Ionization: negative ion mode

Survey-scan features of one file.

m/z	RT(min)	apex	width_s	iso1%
355.166	16.06	1.8e1	4	-
1145.897	16.06	1.1e1	4	-
1134.855	16.07	3.5e1	12	76
555.422	16.07	2.5e1	5	-
172.872	16.07	9.1e0	5	-
521.327	16.08	4.8e1	5	-
515.325	16.08	4.5e1	5	-
184.869	16.08	4.1e1	7	-
424.386	16.08	3.7e1	6	-
915.692	16.08	2.8e1	4	-
993.785	16.08	1.4e1	6	-
901.447	16.08	9.1e0	5	-
101.935	16.09	6.4e1	21	-
190.866	16.09	1.3e1	7	-
134.899	16.10	3.5e1	26	-
788.512	16.10	1.9e1	2	-
639.371	16.10	1.2e1	5	-
182.996	16.10	1.0e1	6	-
686.492	16.11	5.8e1	19	-
965.806	16.11	3.3e1	6	-
1129.868	16.11	1.5e1	4	-
384.712	16.11	9.8e0	3	-
1135.857	16.12	2.5e1	5	-
926.230	16.12	2.3e1	5	-
1162.838	16.12	1.2e1	4	-
909.749	16.12	1.0e1	3	-
466.357	16.13	3.3e1	5	-
627.439	16.13	3.3e1	5	-
1107.869	16.13	5.6e1	10	-
901.702	16.13	2.7e1	3	-
485.287	16.14	4.5e1	7	-
881.729	16.15	1.3e1	3	-
572.436	16.16	5.7e1	6	-
805.637	16.16	4.6e1	3	-
708.485	16.16	3.7e1	7	-
717.556	16.17	2.0e1	3	-
1001.240	16.17	2.0e1	4	-
657.541	16.17	1.8e1	6	-
299.784	16.17	1.2e1	7	-
283.796	16.18	2.3e1	6	-
926.216	16.18	2.1e1	8	-
263.176	16.18	1.5e1	5	-
763.595	16.19	3.1e1	4	-
293.186	16.19	3.0e1	12	-
871.652	16.19	2.8e1	5	-
325.187	16.19	1.8e1	6	-
136.895	16.19	1.6e1	6	-
396.269	16.19	1.2e1	5	-
453.343	16.20	3.7e1	8	-
145.928	16.20	1.1e1	7	-
383.715	16.20	1.1e1	6	-
201.865	16.21	5.4e1	12	-
806.630	16.21	3.5e1	13	-
1134.880	16.22	5.4e1	5	-
102.939	16.23	2.5e1	3	-
1089.839	16.23	1.3e1	6	-
1195.891	16.23	1.1e1	4	-
1134.859	16.24	6.1e1	13	-
925.241	16.24	3.6e1	13	-
198.872	16.24	2.6e1	4	-
272.797	16.24	1.8e1	6	-
667.524	16.24	1.4e1	5	-
1107.866	16.24	6.5e1	5	-
901.698	16.24	3.4e1	4	-
1146.853	16.24	1.8e1	3	-
126.935	16.24	1.0e1	6	-
805.630	16.25	5.2e1	9	-
437.347	16.25	4.2e1	10	-
1135.888	16.25	3.6e1	7	-
1136.861	16.25	1.5e1	7	-
1172.826	16.25	1.1e1	5	-
216.857	16.26	3.3e1	8	-
1087.839	16.26	1.1e1	3	-
952.795	16.27	3.1e1	12	-
1195.863	16.27	1.7e1	4	-
410.276	16.27	1.2e1	5	-
1133.857	16.28	6.9e1	12	-
101.936	16.28	6.2e1	15	-
113.930	16.28	5.9e1	53	-
485.294	16.28	4.8e1	7	-
184.869	16.28	4.0e1	8	-
698.505	16.28	3.0e1	18	-
160.923	16.28	1.2e1	4	-
707.473	16.29	6.7e1	8	49
1135.869	16.29	4.5e1	11	-
980.812	16.29	3.9e1	5	-
845.609	16.29	3.1e1	4	-
216.852	16.29	2.5e1	4	-
102.936	16.29	2.0e1	4	-
134.900	16.30	3.5e1	14	-
806.611	16.30	2.9e1	5	-
1148.898	16.30	2.6e1	4	-
183.860	16.30	1.3e1	4	-
711.505	16.30	3.3e1	5	-
132.925	16.30	1.1e1	7	-
117.929	16.31	7.1e1	8	-
1148.870	16.31	3.9e1	6	-
466.344	16.31	3.1e1	14	-
713.197	16.31	2.9e1	4	-
198.870	16.31	2.0e1	3	-
851.441	16.31	1.5e1	4	-
669.515	16.32	4.1e1	9	-
831.616	16.32	2.6e1	7	-
997.788	16.32	1.9e1	7	-
697.508	16.33	4.7e1	15	-
951.783	16.33	3.4e1	5	-
1108.856	16.33	3.0e1	3	-
783.437	16.33	2.6e1	4	-
628.453	16.34	4.6e1	6	-
482.343	16.34	3.3e1	7	-
102.951	16.34	1.4e1	4	-
670.524	16.35	2.0e1	6	-
677.261	16.35	1.6e1	5	-
625.267	16.35	8.2e1	4	51
672.272	16.35	6.0e1	4	-
609.266	16.35	4.6e1	3	-
692.266	16.35	3.9e1	3	-
699.264	16.35	3.8e1	4	-
651.251	16.36	6.4e1	5	-
660.265	16.36	4.7e1	3	-
620.266	16.36	4.6e1	3	-
593.272	16.36	4.4e1	5	-
668.258	16.36	4.2e1	3	-
674.276	16.36	3.6e1	4	-
691.247	16.36	3.2e1	4	-
676.272	16.36	2.6e1	4	-
846.617	16.36	2.5e1	5	-
579.233	16.36	1.3e1	3	-
144.927	16.37	6.7e1	13	-
1259.540	16.37	2.8e1	3	-
811.533	16.38	4.7e1	3	-
845.623	16.40	5.4e1	3	-
1147.873	16.40	4.5e1	5	-
965.790	16.40	3.9e1	13	-
763.575	16.40	3.4e1	8	-
409.281	16.40	2.6e1	5	-
715.507	16.40	2.1e1	5	-
871.675	16.40	1.9e1	3	-
917.700	16.40	1.5e1	6	-
113.931	16.41	4.8e1	7	-
1021.539	16.41	3.6e1	3	-
915.687	16.41	3.1e1	6	84
832.657	16.41	2.3e1	4	-
841.468	16.41	8.1e1	4	62
902.696	16.41	3.6e1	7	72
970.554	16.41	2.6e1	4	-
1127.835	16.41	1.2e1	3	-
847.440	16.42	4.3e1	4	70
952.813	16.42	2.3e1	4	-
1091.819	16.42	1.9e1	4	-
118.935	16.42	1.6e1	4	-
1089.861	16.42	1.6e1	5	-
1138.832	16.42	1.2e1	5	-
709.475	16.42	1.2e1	4	-
980.786	16.43	3.7e1	3	-
783.429	16.43	3.7e1	8	-
784.421	16.43	2.6e1	4	-
617.396	16.43	1.5e1	7	-
136.898	16.43	1.3e1	3	-
485.294	16.44	3.7e1	6	-
888.676	16.44	2.6e1	6	-
102.937	16.44	1.9e1	5	-
808.631	16.44	1.1e1	3	-
424.335	16.45	6.6e1	4	-
669.516	16.45	4.9e1	5	-
705.502	16.45	4.5e1	5	-
395.269	16.45	3.1e1	3	-
1196.844	16.45	1.7e1	4	-
1034.759	16.45	1.5e1	5	-
1128.863	16.45	1.3e1	6	-
481.343	16.46	4.8e1	5	-
293.185	16.46	3.5e1	7	-
698.501	16.46	2.8e1	4	-
1161.874	16.46	2.5e1	3	-
425.361	16.46	2.5e1	4	-
1131.859	16.46	2.4e1	3	-
613.445	16.46	2.1e1	5	-
963.768	16.46	1.4e1	5	-
783.443	16.46	3.4e1	7	-
216.862	16.46	2.1e1	8	-
805.624	16.47	5.0e1	7	-
1108.866	16.47	3.7e1	7	-
1136.871	16.47	3.4e1	8	-
134.900	16.47	3.1e1	5	-
915.669	16.47	2.6e1	7	-
1090.876	16.47	1.4e1	4	-
101.936	16.48	5.7e1	6	-
201.863	16.48	3.3e1	19	-
846.646	16.48	3.3e1	4	-
1195.900	16.48	2.0e1	4	-
577.348	16.48	1.6e1	5	-
833.654	16.48	1.5e1	4	-
1281.956	16.48	1.4e1	3	-
1239.889	16.48	1.4e1	5	-
926.238	16.49	2.4e1	3	-
706.500	16.49	1.8e1	5	-
1118.896	16.49	1.5e1	7	-
1002.286	16.51	8.1e0	3	-
740.364	16.52	6.0e1	7	-
1268.926	16.52	1.6e1	3	-
707.459	16.52	4.4e1	7	-
293.189	16.52	3.1e1	5	-
395.268	16.52	2.6e1	4	-
1152.869	16.52	1.2e1	4	-
1065.801	16.53	1.1e1	4	-
805.637	16.54	6.2e1	4	-
409.271	16.54	2.2e1	2	-
671.510	16.54	1.7e1	4	-
1090.843	16.54	1.6e1	6	-
759.634	16.55	1.9e1	4	-
263.170	16.55	1.8e1	10	-
783.430	16.55	1.7e1	6	-
523.357	16.56	4.6e1	4	-
160.920	16.56	1.7e1	5	-
576.287	16.57	2.4e1	4	-
1104.866	16.57	2.0e1	7	-
899.680	16.57	1.4e1	5	-
136.894	16.57	1.1e1	6	-
979.792	16.57	6.6e1	11	-
669.509	16.57	5.3e1	8	-
325.196	16.57	2.0e1	5	-
871.644	16.57	1.9e1	5	-
125.906	16.57	8.1e0	3	-
614.466	16.58	6.5e1	3	-
1136.852	16.58	3.5e1	2	-
905.711	16.58	1.8e1	4	-
182.997	16.58	1.2e1	4	-
283.788	16.58	1.1e1	6	-
1166.803	16.58	8.1e0	4	-
1093.879	16.59	1.9e1	5	-
740.350	16.60	5.2e1	11	58
1161.860	16.60	3.4e1	3	-
1143.820	16.60	2.3e1	5	-
118.930	16.60	1.4e1	3	-
1122.892	16.61	5.4e1	4	-
713.188	16.61	3.3e1	9	-
551.253	16.61	3.0e1	5	-
657.414	16.61	2.9e1	5	-
926.244	16.61	2.3e1	10	-
1123.872	16.61	2.2e1	4	-
845.622	16.62	8.0e1	12	-
846.614	16.62	5.0e1	7	-
1141.857	16.62	2.0e1	4	-
1163.832	16.62	1.9e1	5	-
1205.817	16.62	1.8e1	5	-
924.717	16.62	1.6e1	3	-
485.294	16.63	4.6e1	2	-
523.348	16.63	2.4e1	4	-
709.490	16.63	1.6e1	6	-
714.204	16.63	1.4e1	5	-
763.595	16.63	3.4e1	4	-
670.514	16.63	2.9e1	5	-
966.814	16.64	4.1e1	4	-
549.478	16.64	1.9e1	6	-
717.549	16.65	2.5e1	5	-
1076.804	16.66	1.2e1	4	-
697.511	16.67	7.4e1	4	-
114.938	16.67	3.0e1	34	-
1118.873	16.67	3.0e1	4	-
847.616	16.67	2.8e1	9	-
1144.859	16.67	2.0e1	6	-
1167.888	16.67	1.9e1	9	-
381.286	16.67	1.5e1	4	-
889.689	16.68	5.8e1	5	30
1161.867	16.68	4.0e1	3	81
740.364	16.68	2.8e1	4	-
967.800	16.68	2.3e1	6	-
999.814	16.68	5.1e1	8	-
981.806	16.68	3.6e1	6	-
699.508	16.68	3.0e1	7	-
682.531	16.68	1.7e1	3	-
1269.939	16.68	1.5e1	5	-
980.784	16.69	7.7e1	7	-
1103.848	16.69	3.4e1	10	-
1239.895	16.69	2.8e1	6	84
1296.945	16.69	2.6e1	6	-
1092.850	16.70	4.4e1	10	-
1136.885	16.70	3.9e1	4	-
806.640	16.70	3.5e1	3	-
134.898	16.70	3.1e1	17	-
909.713	16.70	2.5e1	4	-
1267.957	16.70	2.3e1	4	-
1175.854	16.70	2.1e1	10	-
1012.786	16.70	2.0e1	4	-
1281.961	16.70	2.0e1	7	-
1007.785	16.70	2.0e1	3	-
645.490	16.70	1.6e1	6	-
123.906	16.70	1.4e1	5	-
655.509	16.71	4.9e1	11	56
479.336	16.71	4.4e1	8	-
686.527	16.71	3.1e1	4	-
1141.860	16.71	2.8e1	6	-
628.454	16.71	2.5e1	5	-
1087.817	16.71	1.4e1	4	-
1109.869	16.72	4.2e1	9	-
923.679	16.72	3.6e1	6	-
670.527	16.72	3.6e1	3	-
1293.906	16.73	1.0e1	4	-
831.633	16.74	4.5e1	23	-
468.357	16.74	2.8e1	3	-
691.538	16.74	2.5e1	4	-
325.193	16.74	2.3e1	4	-
1353.023	16.74	2.2e1	4	-
957.592	16.74	1.3e1	3	-
925.239	16.74	3.3e1	10	-
713.169	16.74	2.1e1	5	-
1035.796	16.74	1.9e1	9	-
1038.740	16.74	1.8e1	4	-
1206.769	16.74	1.3e1	4	-
423.334	16.75	6.3e1	7	-
655.521	16.75	4.5e1	5	-
846.625	16.75	4.5e1	14	64
997.806	16.75	3.6e1	8	-
1104.841	16.75	3.1e1	5	-
1128.856	16.75	2.6e1	12	-
1240.937	16.75	2.5e1	6	-
983.784	16.75	2.2e1	7	-
293.184	16.76	4.1e1	6	-
1101.834	16.76	3.8e1	4	-
832.651	16.76	3.5e1	8	-
931.666	16.76	2.5e1	3	-
1226.885	16.76	2.4e1	4	-
933.669	16.76	2.3e1	4	-
971.745	16.76	1.8e1	7	-
1086.769	16.76	1.1e1	3	-
613.468	16.77	4.0e1	5	-
905.694	16.77	3.4e1	6	-
182.992	16.77	1.9e1	5	-
805.622	16.78	7.6e1	5	-
1019.795	16.78	2.4e1	3	-
943.724	16.78	2.2e1	6	-
985.819	16.78	2.1e1	3	-
1170.825	16.78	2.0e1	4	-
672.507	16.79	2.3e1	4	-
628.443	16.79	1.7e1	4	-
132.928	16.79	1.1e1	5	-
1142.857	16.79	2.9e1	3	-
1001.820	16.79	2.6e1	4	-
1014.830	16.79	2.3e1	7	-
881.730	16.79	2.2e1	8	-
1226.906	16.79	2.0e1	6	-
102.941	16.79	1.9e1	5	-
1205.795	16.79	1.4e1	5	-
1076.787	16.79	1.3e1	5	-
1145.871	16.80	2.7e1	6	-
1146.857	16.81	2.7e1	4	-
1158.830	16.81	2.5e1	5	-
953.794	16.81	2.4e1	4	-
1051.761	16.81	2.2e1	5	-
1206.807	16.81	2.1e1	6	-
1167.889	16.81	1.7e1	6	-
1091.848	16.82	7.5e1	7	-
904.701	16.82	5.9e1	14	-
1093.850	16.82	3.6e1	3	61
481.338	16.82	3.4e1	7	-
966.804	16.83	7.1e1	11	-
713.499	16.83	4.5e1	3	52
1172.841	16.83	1.9e1	6	-
1005.792	16.83	1.7e1	4	-
1180.866	16.83	1.7e1	4	-
1037.821	16.83	1.4e1	6	-
831.632	16.84	4.3e1	4	-
967.784	16.84	3.4e1	3	58
1012.823	16.84	3.3e1	11	-
1283.936	16.84	2.1e1	14	-
685.514	16.85	7.7e1	12	-
1102.851	16.85	4.5e1	10	-
1150.882	16.85	4.5e1	8	-
1295.932	16.85	4.0e1	3	-
1049.798	16.85	3.7e1	5	-
563.451	16.85	3.5e1	5	-
920.686	16.85	3.3e1	6	-
910.733	16.85	3.3e1	18	-
656.530	16.85	2.7e1	4	-
943.695	16.85	2.7e1	5	-
529.430	16.85	1.8e1	4	-
698.510	16.85	6.5e1	6	-
574.442	16.85	6.2e1	10	-
916.692	16.85	6.0e1	4	-
985.808	16.85	4.2e1	10	57
807.648	16.85	3.3e1	4	-
871.676	16.85	3.2e1	10	70
1177.863	16.85	3.1e1	12	-
1128.862	16.85	3.0e1	4	-
1353.011	16.85	3.0e1	6	-
1025.796	16.85	2.6e1	5	-
1219.865	16.85	2.4e1	4	-
886.700	16.85	1.9e1	6	-
1002.603	16.85	1.8e1	6	-
1039.742	16.85	1.5e1	4	-
655.502	16.86	5.9e1	8	-
466.347	16.86	5.9e1	17	-
479.338	16.86	5.8e1	6	-
1092.855	16.86	5.4e1	10	-
845.624	16.86	5.3e1	4	-
1117.855	16.86	5.2e1	16	-
1162.888	16.86	4.2e1	4	-
1063.811	16.86	4.1e1	7	76
1132.861	16.86	3.8e1	12	-
963.782	16.86	3.8e1	7	-
